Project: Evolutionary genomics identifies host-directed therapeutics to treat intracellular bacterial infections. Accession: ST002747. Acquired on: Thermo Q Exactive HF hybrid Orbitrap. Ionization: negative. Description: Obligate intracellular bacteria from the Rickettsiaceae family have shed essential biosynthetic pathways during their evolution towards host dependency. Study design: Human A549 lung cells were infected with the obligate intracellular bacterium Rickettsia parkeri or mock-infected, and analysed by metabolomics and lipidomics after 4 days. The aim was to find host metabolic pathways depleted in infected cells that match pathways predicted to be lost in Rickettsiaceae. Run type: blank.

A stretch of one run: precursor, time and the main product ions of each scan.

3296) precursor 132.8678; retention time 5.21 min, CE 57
strong (>30%): 132.8679
weak (<5%): 104.9196 102.2771 82.4306 75.5924

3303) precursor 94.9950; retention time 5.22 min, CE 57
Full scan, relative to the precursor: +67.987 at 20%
strong (>30%): 94.9950
medium (5-30%): 76.9698 76.0547 67.0299 57.9429 54.9833

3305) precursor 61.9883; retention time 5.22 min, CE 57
strong (>30%): 61.9882

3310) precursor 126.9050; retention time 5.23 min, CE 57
strong (>30%): 126.9050
weak (<5%): 126.9277 126.8812

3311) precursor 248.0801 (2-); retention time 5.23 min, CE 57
strong (>30%): 248.0800 184.0017 79.9574
medium (5-30%): 287.0379 176.9928
weak (<5%): 293.0516 227.3525 191.0091 184.5039 132.9033 103.6013 83.6252

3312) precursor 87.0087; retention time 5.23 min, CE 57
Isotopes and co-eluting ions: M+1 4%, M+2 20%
strong (>30%): 87.0084 79.6683

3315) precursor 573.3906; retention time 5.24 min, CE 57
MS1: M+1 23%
strong (>30%): 513.3693 288.2925
medium (5-30%): 220.1387 78.9589
weak (<5%): 550.9179 179.8720 109.1206

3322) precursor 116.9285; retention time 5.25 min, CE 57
strong (>30%): 116.9285 99.9258
medium (5-30%): 73.0294
weak (<5%): 104.9125 100.9266

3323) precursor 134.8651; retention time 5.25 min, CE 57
strong (>30%): 134.8653
weak (<5%): 122.4576 110.1163 82.8127

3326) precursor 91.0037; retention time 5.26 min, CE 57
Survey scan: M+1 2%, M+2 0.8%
strong (>30%): 61.9146

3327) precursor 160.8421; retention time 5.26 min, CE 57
strong (>30%): 160.8421
weak (<5%): 116.9286

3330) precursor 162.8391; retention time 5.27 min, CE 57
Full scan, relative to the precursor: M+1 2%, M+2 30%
strong (>30%): 162.8391
weak (<5%): 118.9921 92.9956 66.0868

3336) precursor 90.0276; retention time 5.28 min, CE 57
strong (>30%): 90.0273 85.7140

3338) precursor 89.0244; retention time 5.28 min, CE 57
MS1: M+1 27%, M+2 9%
strong (>30%): 89.0244
medium (5-30%): 56.4257
weak (<5%): 75.4386 62.8445 58.8618 58.1680 55.2218

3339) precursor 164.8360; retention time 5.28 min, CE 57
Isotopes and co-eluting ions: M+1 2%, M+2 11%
strong (>30%): 164.8361
weak (<5%): 120.6473 115.3482 66.1102 63.8721 52.2086

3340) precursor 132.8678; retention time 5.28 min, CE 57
strong (>30%): 132.8679
weak (<5%): 100.9047 64.7312 63.2921

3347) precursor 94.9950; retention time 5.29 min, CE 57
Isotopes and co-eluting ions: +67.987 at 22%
strong (>30%): 94.9949
medium (5-30%): 76.9701 67.0305

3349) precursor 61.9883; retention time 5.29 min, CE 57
strong (>30%): 61.9882

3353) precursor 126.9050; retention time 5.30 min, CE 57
strong (>30%): 126.9049
weak (<5%): 104.9000

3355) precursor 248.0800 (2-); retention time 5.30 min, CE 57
strong (>30%): 248.0802 184.0016 79.9573
medium (5-30%): 287.0381 200.5011 184.5032
weak (<5%): 463.3834 223.0763 220.3726 203.3818 176.9939 106.4732 96.0331 84.4500 83.9856 63.4824

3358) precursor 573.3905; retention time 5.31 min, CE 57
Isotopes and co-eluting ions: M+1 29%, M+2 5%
strong (>30%): 513.3689 288.2924
medium (5-30%): 78.9590
weak (<5%): 402.9998 341.2938 288.3291 224.0697 216.7870 216.7563 168.0425 154.1383 152.9961 85.0621 57.0410

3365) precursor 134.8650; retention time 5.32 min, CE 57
strong (>30%): 134.8654
weak (<5%): 76.8073 64.1971 56.3009

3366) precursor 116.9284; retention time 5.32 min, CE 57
strong (>30%): 116.9285 99.9258
medium (5-30%): 73.0295
weak (<5%): 56.8892

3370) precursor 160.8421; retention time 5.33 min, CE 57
strong (>30%): 160.8421
weak (<5%): 116.9287

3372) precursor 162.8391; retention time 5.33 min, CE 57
strong (>30%): 162.8391
weak (<5%): 142.9928 118.9924 111.1357 92.9955

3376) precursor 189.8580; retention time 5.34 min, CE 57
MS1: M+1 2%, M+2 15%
strong (>30%): 161.8757 143.8650 61.9883
medium (5-30%): 189.8581
weak (<5%): 162.9591 145.9414 129.0262 101.9517 66.9749

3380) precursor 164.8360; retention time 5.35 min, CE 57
strong (>30%): 164.8360
weak (<5%): 134.7465 96.9693 66.6231 50.5735

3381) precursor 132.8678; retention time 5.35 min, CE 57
strong (>30%): 132.8678
weak (<5%): 98.7975 96.4022 84.3400 82.5664 75.4616 70.5305 67.1678 52.9995 50.7392

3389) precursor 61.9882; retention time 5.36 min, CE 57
strong (>30%): 61.9882

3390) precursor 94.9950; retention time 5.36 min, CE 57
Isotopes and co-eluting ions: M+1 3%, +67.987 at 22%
strong (>30%): 94.9953 76.9697
medium (5-30%): 93.0743 76.9143

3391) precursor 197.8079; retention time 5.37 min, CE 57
strong (>30%): 197.8084 162.8392 160.8422 61.9882
medium (5-30%): 153.9001 141.9118
weak (<5%): 178.9018

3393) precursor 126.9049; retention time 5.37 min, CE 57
strong (>30%): 126.9049
weak (<5%): 82.8989 55.9032

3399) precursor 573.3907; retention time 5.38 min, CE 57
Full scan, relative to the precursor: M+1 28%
strong (>30%): 513.3696 288.2930 78.9592
medium (5-30%): 224.0678 216.7549 103.1024 90.0708 75.9104 67.0632

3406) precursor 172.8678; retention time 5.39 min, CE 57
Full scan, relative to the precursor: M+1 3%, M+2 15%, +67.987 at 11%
strong (>30%): 128.8780
medium (5-30%): 154.9468
weak (<5%): 148.9699 127.8706 112.0486 96.9777

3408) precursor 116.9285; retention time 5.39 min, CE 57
strong (>30%): 116.9284 99.9257
medium (5-30%): 73.0295
weak (<5%): 57.9743

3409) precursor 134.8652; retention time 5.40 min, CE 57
strong (>30%): 134.8653
weak (<5%): 125.8846 106.0514 103.9274 53.0746

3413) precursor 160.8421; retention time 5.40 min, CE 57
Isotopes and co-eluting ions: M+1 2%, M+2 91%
strong (>30%): 160.8421
weak (<5%): 126.0056 121.9553 116.9284

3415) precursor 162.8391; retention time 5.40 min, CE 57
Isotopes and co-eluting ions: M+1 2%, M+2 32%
strong (>30%): 162.8391
weak (<5%): 142.9926 118.9922 92.9958 91.9044

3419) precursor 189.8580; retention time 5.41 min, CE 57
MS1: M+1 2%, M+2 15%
strong (>30%): 161.8757 143.8650 61.9882
medium (5-30%): 189.8579
weak (<5%): 145.9416 101.9517

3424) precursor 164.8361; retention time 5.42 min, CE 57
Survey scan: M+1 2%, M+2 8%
strong (>30%): 164.8361
weak (<5%): 103.9699 76.0410

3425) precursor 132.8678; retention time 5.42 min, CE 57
strong (>30%): 132.8678
weak (<5%): 109.5395 60.3791 57.2091

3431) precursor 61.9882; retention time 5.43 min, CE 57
strong (>30%): 61.9883

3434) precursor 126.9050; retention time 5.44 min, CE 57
strong (>30%): 126.9049
weak (<5%): 101.1242 54.0511 52.9733 52.9703

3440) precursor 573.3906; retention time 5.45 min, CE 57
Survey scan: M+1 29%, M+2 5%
strong (>30%): 513.3690 288.2926 78.9590
medium (5-30%): 513.4513 217.2157
weak (<5%): 527.2802 302.7091 224.0694 188.0824 168.0438 148.8410

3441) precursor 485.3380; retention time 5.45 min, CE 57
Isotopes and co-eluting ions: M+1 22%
strong (>30%): 485.3382 288.2922 78.9590
medium (5-30%): 196.0379
weak (<5%): 299.8842 109.9779 53.9265

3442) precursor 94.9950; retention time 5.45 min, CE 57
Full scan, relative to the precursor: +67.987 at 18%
strong (>30%): 94.9953 76.9700
medium (5-30%): 88.0601 67.0302

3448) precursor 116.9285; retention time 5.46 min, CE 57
strong (>30%): 116.9285 99.9258
medium (5-30%): 73.0295
weak (<5%): 99.0089

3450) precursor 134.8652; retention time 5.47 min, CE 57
strong (>30%): 134.8653
weak (<5%): 110.3611 76.9323 56.3330

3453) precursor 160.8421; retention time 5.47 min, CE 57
strong (>30%): 160.8421
weak (<5%): 116.9285

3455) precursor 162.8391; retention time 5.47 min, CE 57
strong (>30%): 162.8391
weak (<5%): 150.0709 118.9924 92.9955

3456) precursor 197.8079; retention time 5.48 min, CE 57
strong (>30%): 197.8079 162.8390 160.8421
medium (5-30%): 153.8999 141.9132 128.1040 104.9035 103.9205 61.9885
weak (<5%): 132.0094 91.0229 66.0818 62.9753

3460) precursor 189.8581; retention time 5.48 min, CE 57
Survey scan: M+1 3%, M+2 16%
strong (>30%): 161.8758 143.8651 61.9882
medium (5-30%): 189.8578 101.9518
weak (<5%): 145.9416 144.8720 143.0364 102.9232 70.9317

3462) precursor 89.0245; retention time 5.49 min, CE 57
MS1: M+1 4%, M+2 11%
strong (>30%): 89.0244

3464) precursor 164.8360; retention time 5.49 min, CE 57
strong (>30%): 164.8361
weak (<5%): 68.9203

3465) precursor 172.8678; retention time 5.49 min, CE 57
strong (>30%): 128.8781
medium (5-30%): 154.9481
weak (<5%): 151.4541 75.3676 73.7475 59.0138 55.8073

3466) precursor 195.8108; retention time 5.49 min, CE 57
strong (>30%): 195.8106 160.8421
weak (<5%): 147.7055 71.5479 52.1766

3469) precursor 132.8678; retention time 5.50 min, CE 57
strong (>30%): 132.8678
weak (<5%): 126.4486 92.0546 91.0023 75.7747 62.6446 54.2617

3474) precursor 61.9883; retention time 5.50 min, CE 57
strong (>30%): 61.9883

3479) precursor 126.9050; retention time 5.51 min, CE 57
strong (>30%): 126.9049
weak (<5%): 91.9455 60.8921

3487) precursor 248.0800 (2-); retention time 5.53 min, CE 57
strong (>30%): 248.0799 184.0014
medium (5-30%): 177.4962 79.9573
weak (<5%): 184.5033 176.9946 101.1645 84.5128 61.9632 57.3796 55.4415

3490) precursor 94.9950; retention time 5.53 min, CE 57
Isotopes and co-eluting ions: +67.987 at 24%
strong (>30%): 94.9948
medium (5-30%): 76.9696

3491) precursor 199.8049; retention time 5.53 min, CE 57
strong (>30%): 199.8049 164.8360 162.8389
medium (5-30%): 155.8972 86.0551 78.0777 61.9883

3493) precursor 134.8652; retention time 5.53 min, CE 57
strong (>30%): 134.8654
weak (<5%): 117.7285 76.6664 74.8151 57.8373 50.8280
